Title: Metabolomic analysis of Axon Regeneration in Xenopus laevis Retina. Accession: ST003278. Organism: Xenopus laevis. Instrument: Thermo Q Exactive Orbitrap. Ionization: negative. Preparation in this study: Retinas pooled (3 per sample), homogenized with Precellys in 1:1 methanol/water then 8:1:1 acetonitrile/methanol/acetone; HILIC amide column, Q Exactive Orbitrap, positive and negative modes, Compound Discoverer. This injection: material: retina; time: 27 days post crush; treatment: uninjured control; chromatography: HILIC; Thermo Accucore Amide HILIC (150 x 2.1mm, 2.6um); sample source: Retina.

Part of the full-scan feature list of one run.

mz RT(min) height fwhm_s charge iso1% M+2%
320.7511 2.45 2.2e3 21 - - -
310.9617 2.45 2.1e3 18 - - -
178.8797 2.49 3.7e4 3 - - -
173.0843 2.49 2.2e4 6 - - -
190.9278 2.49 2.2e4 3 - - -
224.8033 2.49 1.6e4 7 - - -
169.8343 2.49 4.1e3 21 - - -
118.9914 2.49 2.6e3 22 - - -
112.9883 2.52 2.3e3 20 - - -
225.8004 2.54 3.0e3 9 - - -
267.8132 2.54 2.3e3 36 - - -
112.9719 2.54 2.1e3 24 - - -
189.8575 2.58 4.9e4 7 - - -
196.8108 2.58 1.8e4 20 - - -
178.8797 2.59 4.3e4 5 - - -
144.9908 2.59 3.9e4 27 1 3 -
180.9724 2.59 3.7e4 5 - - -
194.9880 2.59 3.1e4 23 - - -
259.0011 2.59 1.7e4 59 - - -
158.8699 2.59 1.2e4 21 - - -
212.8343 2.59 8.1e3 5 - - -
210.9002 2.59 3.3e3 9 - - -
87.7163 2.59 3.2e3 9 - - -
789.4243 2.59 3.1e3 3 - - -
230.9859 2.59 2.6e3 35 - - -
472.0385 2.59 2.2e3 18 - - -
209.0676 2.61 4.9e4 25 - - -
381.1603 2.61 4.4e4 8 - - -
125.8992 2.61 4.2e4 24 - - -
142.8957 2.61 3.0e4 15 - - -
198.8079 2.61 2.9e4 9 - - -
125.8980 2.61 2.8e4 25 - - -
135.9700 2.61 2.7e4 6 - - -
345.1835 2.61 2.5e4 20 1 26 -
257.8193 2.61 2.5e4 5 - - -
172.0834 2.61 2.4e4 13 - - -
255.8222 2.61 2.4e4 6 - - -
180.8779 2.61 2.2e4 53 - - -
224.8033 2.61 2.1e4 6 - - -
176.8166 2.61 1.7e4 9 - - -
260.1406 2.61 1.5e4 10 - - -
146.9074 2.61 1.4e4 26 - - -
127.8962 2.61 1.3e4 10 - - -
232.1089 2.61 1.1e4 12 1 18 -
214.8795 2.61 9.4e3 5 - - -
126.8799 2.61 8.8e3 7 - - -
226.8012 2.61 8.8e3 8 - - -
259.8164 2.61 8.2e3 6 - - -
192.9283 2.61 7.8e3 6 - - -
284.0810 2.61 7.0e3 8 - - -
148.9056 2.61 6.4e3 6 - - -
267.7481 2.61 6.3e3 18 - - -
180.8116 2.61 6.2e3 6 - - -
306.9667 2.61 6.1e3 4 - - -
119.9459 2.61 6.0e3 7 - - -
321.1029 2.61 5.9e3 6 - - -
145.9408 2.61 5.5e3 9 - - -
263.1151 2.61 5.1e3 9 - - -
438.2434 2.61 5.0e3 9 - - -
171.8702 2.61 4.7e3 9 - - -
275.8242 2.61 4.4e3 8 - - -
423.2074 2.61 4.3e3 15 - - -
177.8440 2.61 4.1e3 7 - - -
337.0813 2.61 4.1e3 9 - - -
110.9327 2.61 3.6e3 5 - - -
172.0635 2.61 3.6e3 14 - - -
131.0352 2.61 3.3e3 6 - - -
395.1757 2.61 3.2e3 13 - - -
156.9957 2.61 3.0e3 13 - - -
245.9473 2.61 2.9e3 9 - - -
223.0021 2.61 2.8e3 29 - - -
182.8099 2.61 2.7e3 8 - - -
208.8264 2.61 2.6e3 8 - - -
210.8235 2.61 2.6e3 5 - - -
315.1158 2.61 2.2e3 8 - - -
308.1714 2.61 2.1e3 12 - - -
219.0965 2.63 5.1e4 12 1 5 -
180.8990 2.63 4.6e4 6 - - -
128.9585 2.63 3.9e4 6 - - -
170.8701 2.63 3.6e4 6 - - -
248.9605 2.63 3.5e4 5 - - -
148.0064 2.63 3.4e4 10 - - -
158.8459 2.63 3.0e4 6 - - -
146.9377 2.63 2.3e4 4 - - -
186.0014 2.63 2.2e4 6 - - -
172.8671 2.63 2.2e4 6 - - -
129.9748 2.63 2.2e4 3 - - -
178.8148 2.63 2.1e4 9 - - -
316.9481 2.63 1.8e4 5 - - -
259.0500 2.63 1.3e4 5 - - -
179.9021 2.63 1.2e4 5 - - -
191.8545 2.63 1.2e4 7 - - -
231.9315 2.63 1.2e4 6 - - -
182.8960 2.63 1.1e4 6 - - -
384.9358 2.63 1.1e4 6 - - -
258.9160 2.63 1.0e4 7 - - -
246.1248 2.63 1.0e4 10 - - -
170.9434 2.63 9.9e3 5 - - -
231.0708 2.63 9.8e3 9 - - -
91.0009 2.63 9.2e3 6 - - -
102.9556 2.63 8.9e3 6 - - -
264.9346 2.63 8.7e3 5 - - -
196.9465 2.63 8.0e3 8 - - -
169.8732 2.63 7.8e3 5 - - -
270.0653 2.63 6.8e3 8 - - -
150.9407 2.63 6.8e3 6 - - -
108.9344 2.63 6.4e3 6 - - -
238.9316 2.63 6.4e3 6 - - -
141.8671 2.63 4.2e3 7 - - -
238.8581 2.63 4.2e3 9 - - -
87.7095 2.63 4.1e3 8 - - -
194.9238 2.63 3.6e3 8 - - -
197.8893 2.63 3.6e3 6 - - -
115.0025 2.63 3.3e3 20 - - -
87.7119 2.63 3.3e3 8 - - -
105.0181 2.63 3.2e3 7 - - -
156.8722 2.63 3.2e3 16 - - -
409.1918 2.63 2.7e3 9 - - -
163.9073 2.63 2.6e3 24 - - -
183.8476 2.63 2.2e3 6 - - -
182.8737 2.65 2.5e3 21 - - -
68.9944 2.68 3.7e4 14 - - -
190.9278 2.68 2.9e4 4 - - -
172.0840 2.68 1.9e4 9 - - -
156.0558 2.68 1.3e4 4 - - -
126.9039 2.68 3.7e3 37 - - -
167.9003 2.68 3.6e3 24 - - -
196.8522 2.68 2.7e3 29 - - -
102.9008 2.68 2.7e3 37 - - -
172.0962 2.68 2.5e3 6 - - -
94.0034 2.68 2.4e3 15 - - -
158.8744 2.68 2.2e3 25 - - -
189.8574 2.75 3.4e4 4 - - -
131.0351 2.77 3.2e3 7 - - -
413.6501 2.77 2.3e3 8 - - -
138.8591 2.79 4.7e4 7 - - -
194.9880 2.79 3.4e4 12 - - -
105.0182 2.79 1.3e4 4 - - -
91.0038 2.79 1.0e4 5 - - -
91.0047 2.79 6.0e3 4 - - -
141.8938 2.79 2.5e3 19 - - -
387.0262 2.79 2.4e3 9 - - -
139.0010 2.80 4.8e4 15 - - -
159.8686 2.80 4.6e4 12 - - -
180.8991 2.80 4.6e4 4 - - -
170.8701 2.80 3.6e4 4 - - -
248.9606 2.80 3.6e4 4 - - -
158.8459 2.80 3.4e4 4 - - -
142.8957 2.80 3.4e4 5 - - -
255.8222 2.80 3.3e4 4 - - -
107.9927 2.80 3.2e4 6 - - -
172.8672 2.80 3.1e4 4 - - -
135.9700 2.80 2.7e4 4 - - -
189.9310 2.80 2.7e4 4 - - -
209.8334 2.80 2.5e4 5 - - -
93.0067 2.80 2.5e4 5 - - -
91.0039 2.80 2.4e4 5 - - -
129.9748 2.80 2.2e4 4 - - -
218.8168 2.80 2.0e4 6 - - -
146.9377 2.80 2.0e4 4 - - -
155.9697 2.80 1.7e4 4 - - -
316.9482 2.80 1.6e4 4 - - -
156.0558 2.80 1.4e4 5 - - -
182.8961 2.80 1.4e4 4 - - -
191.8546 2.80 1.4e4 4 - - -
118.0135 2.80 1.3e4 4 - - -
105.9592 2.80 1.3e4 7 - - -
231.9315 2.80 1.2e4 4 - - -
196.9465 2.80 1.2e4 3 - - -
179.9021 2.80 1.2e4 4 - - -
185.8651 2.80 1.1e4 4 - - -
192.9284 2.80 1.1e4 4 - - -
258.9161 2.80 1.1e4 4 - - -
126.8800 2.80 9.2e3 5 - - -
264.9347 2.80 8.6e3 7 - - -
159.8444 2.80 8.0e3 4 - - -
229.7908 2.80 7.8e3 5 - - -
224.8267 2.80 7.3e3 4 - - -
130.9556 2.80 7.2e3 4 - - -
219.8551 2.80 7.0e3 6 - - -
170.9436 2.80 7.0e3 3 - - -
248.8871 2.80 6.8e3 4 - - -
197.8893 2.80 6.5e3 5 - - -
384.9360 2.80 6.3e3 4 - - -
195.8052 2.80 6.3e3 7 - - -
159.8779 2.80 6.0e3 5 - - -
154.9228 2.80 5.9e3 5 - - -
104.9527 2.80 5.7e3 9 - - -
150.9407 2.80 5.3e3 5 - - -
179.8410 2.80 4.8e3 4 - - -
172.0807 2.80 4.6e3 9 - - -
197.8142 2.80 4.1e3 6 - - -
156.8727 2.80 3.7e3 4 - - -
267.9532 2.80 2.7e3 6 - - -
172.0267 2.80 2.7e3 4 - - -
411.6529 2.80 2.3e3 10 - - -
301.1002 2.80 2.3e3 5 - - -
254.0122 2.80 2.2e3 8 - - -
156.9957 2.80 2.1e3 5 - - -
174.0876 2.82 3.6e3 13 - - -
